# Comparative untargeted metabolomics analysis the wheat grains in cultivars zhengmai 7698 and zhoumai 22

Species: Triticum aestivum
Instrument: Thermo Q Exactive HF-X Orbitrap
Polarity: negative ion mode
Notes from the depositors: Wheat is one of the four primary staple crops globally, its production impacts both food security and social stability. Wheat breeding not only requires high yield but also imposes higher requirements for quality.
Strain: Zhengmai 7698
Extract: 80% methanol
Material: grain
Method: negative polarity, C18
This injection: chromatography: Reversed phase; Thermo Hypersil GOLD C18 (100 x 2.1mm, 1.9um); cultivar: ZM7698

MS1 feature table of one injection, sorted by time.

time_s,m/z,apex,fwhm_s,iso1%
5,220.1466,1.5e6,8,-
5,255.2330,1.4e6,8,20
5,179.0554,1.2e6,8,7
5,161.0447,7.6e6,8,-
6,177.0397,1.2e6,8,7
6,141.0184,6.7e6,8,-
6,129.0183,5.0e6,3,6
6,127.0026,4.9e6,8,-
6,159.0291,4.3e6,8,7
6,111.0076,3.7e6,3,-
6,123.0077,3.6e6,8,-
6,137.0234,3.3e6,3,-
6,113.0233,3.2e6,8,6
6,139.0027,3.1e6,3,7
6,157.0134,2.9e6,8,-
6,125.0233,2.7e6,8,-
6,115.0026,2.7e6,8,-
6,175.0241,2.6e6,8,-
6,131.0339,2.1e6,8,-
6,143.0340,2.0e6,8,7
6,153.0185,2.0e6,7,-
6,151.0392,2.0e6,8,-
6,145.0133,1.8e6,8,-
6,142.0262,1.8e6,8,6
6,176.0318,1.7e6,8,-
6,117.0182,1.6e6,8,-
6,115.0389,1.3e6,8,-
6,127.0390,1.2e6,8,-
6,147.0290,1.1e6,8,6
10,111.0077,3.6e6,4,-
10,137.0235,3.4e6,5,7
11,108.0206,6.0e6,8,8
11,124.0155,4.3e6,8,-
12,139.1119,1.4e6,8,-
12,126.9636,1.5e6,8,-
12,111.0077,3.3e6,1,-
31,294.8856,5.3e6,2,-
31,378.9189,4.6e6,3,8
31,288.9369,4.4e6,3,17
31,125.0234,4.0e6,9,7
31,310.8578,3.8e6,1,-
31,141.0185,3.6e6,5,6
31,181.0501,3.3e6,2,-
31,508.8768,2.4e6,2,-
31,131.0341,2.2e6,6,-
31,115.0390,1.8e6,3,-
31,159.0292,1.8e6,3,-
31,134.0463,1.7e6,9,-
31,136.9315,1.6e6,3,-
31,139.0028,1.5e6,6,-
31,129.0548,1.4e6,3,-
31,143.0341,1.3e6,19,-
31,378.8455,1.2e6,1,-
31,312.8554,1.1e6,1,-
31,111.0077,1.1e6,12,-
31,167.0344,1.0e6,10,-
31,166.9237,6.0e6,3,-
31,440.8894,5.6e6,2,-
31,160.8414,4.6e6,1,-
31,162.8384,4.2e6,1,-
31,170.8703,4.1e6,1,-
31,126.8800,3.8e6,1,-
31,172.8674,2.8e6,1,-
31,232.9147,2.6e6,3,-
31,128.8771,2.4e6,1,-
31,570.8476,2.1e6,2,-
31,300.9026,1.6e6,2,-
31,150.9473,1.6e6,2,-
31,118.9653,1.6e6,3,-
31,296.8826,1.6e6,2,-
31,129.0184,1.5e6,37,-
31,138.8592,1.5e6,3,-
31,161.9476,1.4e6,1,-
31,163.0605,1.4e6,6,-
31,324.8817,1.2e6,2,-
31,181.0712,1.2e6,18,-
31,446.9064,1.1e6,3,-
31,221.9467,4.7e6,5,-
31,322.8874,2.5e6,2,-
31,192.9284,2.1e6,2,-
32,178.9485,4.4e6,3,-
32,502.8601,2.8e6,2,-
32,150.9821,2.6e6,3,-
32,305.9179,2.3e6,3,-
32,308.9072,1.9e6,2,-
32,192.9930,1.8e6,3,-
32,191.0193,1.4e6,24,-
32,226.9659,1.4e6,3,-
32,291.8840,1.0e6,4,-
32,158.9779,6.7e6,4,13
32,434.8724,4.7e6,2,-
32,206.9724,4.2e6,32,6
32,246.8866,1.4e6,3,-
32,230.9559,1.4e6,12,-
32,130.9432,1.4e6,2,-
32,114.9330,1.2e6,4,-
32,115.9197,5.8e6,4,3
32,218.9822,1.8e6,3,-
32,213.0555,5.4e6,1,14
32,151.0393,3.7e6,7,9
32,110.9747,3.6e6,3,-
32,256.9553,2.4e6,31,-
32,228.9599,1.6e6,4,-
32,149.0236,1.2e6,11,-
32,153.0186,1.1e6,37,-
32,193.0502,1.0e6,4,-
33,173.9258,1.9e6,4,-
33,117.9276,2.8e6,4,9
34,207.9309,7.9e6,4,-
34,239.9031,2.2e6,4,-
34,285.9089,1.5e6,4,-
34,215.8683,1.5e6,3,-
34,122.0238,1.4e6,21,-
36,123.0077,1.6e6,45,-
41,137.0235,5.7e6,1,-
42,198.9360,5.9e6,35,-
42,137.0235,5.6e6,6,-
43,162.8384,2.8e6,24,3
43,141.0184,1.9e6,4,-
47,141.0184,1.7e6,3,-
49,132.8669,8.3e6,3,-
55,137.0235,4.6e6,7,-
57,162.8384,2.6e6,1,-
58,132.8669,7.5e6,6,-
58,141.0184,1.4e6,4,-
58,114.9506,1.2e6,35,-
62,134.8644,8.3e6,2,-
62,137.0235,4.3e6,2,-
64,137.0234,4.2e6,18,-
65,160.8413,6.8e6,2,-
65,162.8384,6.5e6,2,-
65,164.8354,2.1e6,2,-
65,215.8683,3.4e6,2,-
65,219.8453,2.9e6,2,-
65,255.8223,2.8e6,2,-
65,257.8194,2.6e6,2,-
65,225.8972,2.5e6,3,-
65,217.8654,2.3e6,2,-
65,265.8512,2.2e6,2,-
65,205.8394,1.9e6,2,-
65,170.8701,1.8e6,3,-
65,207.8365,1.8e6,2,-
65,221.8423,1.8e6,2,-
65,267.8482,1.7e6,2,-
65,126.8800,1.4e6,3,-
65,157.8623,1.4e6,2,-
65,173.9255,1.2e6,3,-
65,172.8672,1.2e6,3,-
65,128.8771,1.1e6,3,-
65,229.8741,1.0e6,2,-
66,275.9061,4.8e6,7,12
66,114.9873,3.7e6,2,-
66,115.9196,3.3e6,3,-
66,165.8366,1.8e6,2,-
66,163.8395,1.8e6,3,-
66,294.9539,1.5e6,4,12
66,129.8782,1.0e6,3,-
67,228.9635,1.5e6,7,-
67,408.9340,1.2e6,6,37
67,261.9142,1.2e6,7,-
67,158.9699,3.1e6,6,-
67,158.9618,1.1e6,4,-
67,158.9912,1.1e6,5,-
68,194.9238,2.0e6,7,-
68,158.9401,1.8e6,2,-
68,426.9325,1.5e6,5,-
68,248.9571,1.0e6,5,-
68,420.8897,7.9e6,4,-
68,422.8872,7.0e6,4,-
68,322.9414,6.6e6,5,32
68,340.9463,6.6e6,5,28
68,501.9212,5.7e6,4,-
68,309.9043,4.9e6,5,-
68,192.9283,4.5e6,7,-
68,423.8855,4.0e6,4,36
68,472.9247,3.8e6,4,-
68,454.9270,3.5e6,5,44
68,536.8677,2.3e6,4,-
68,534.8702,2.1e6,4,-
68,507.8737,1.9e6,4,-
68,461.8668,1.9e6,4,-
68,278.9149,1.6e6,5,-
68,411.8588,1.5e6,4,-
68,357.8896,1.5e6,5,38
68,266.9248,1.5e6,5,-
68,456.8360,1.4e6,4,-
68,378.9074,1.4e6,5,40
68,540.9141,1.4e6,4,-
68,358.9445,1.3e6,4,-
68,462.8663,1.2e6,4,-
68,164.9341,1.2e6,6,-
68,506.8742,1.1e6,4,-
69,244.9639,8.0e6,5,25
69,502.9182,5.9e6,4,43
69,516.8973,4.5e6,3,48
69,131.9834,4.3e6,7,12
69,276.9539,4.1e6,5,-
69,149.9360,3.4e6,7,-
69,279.9120,2.8e6,5,30
69,474.9221,2.8e6,4,40
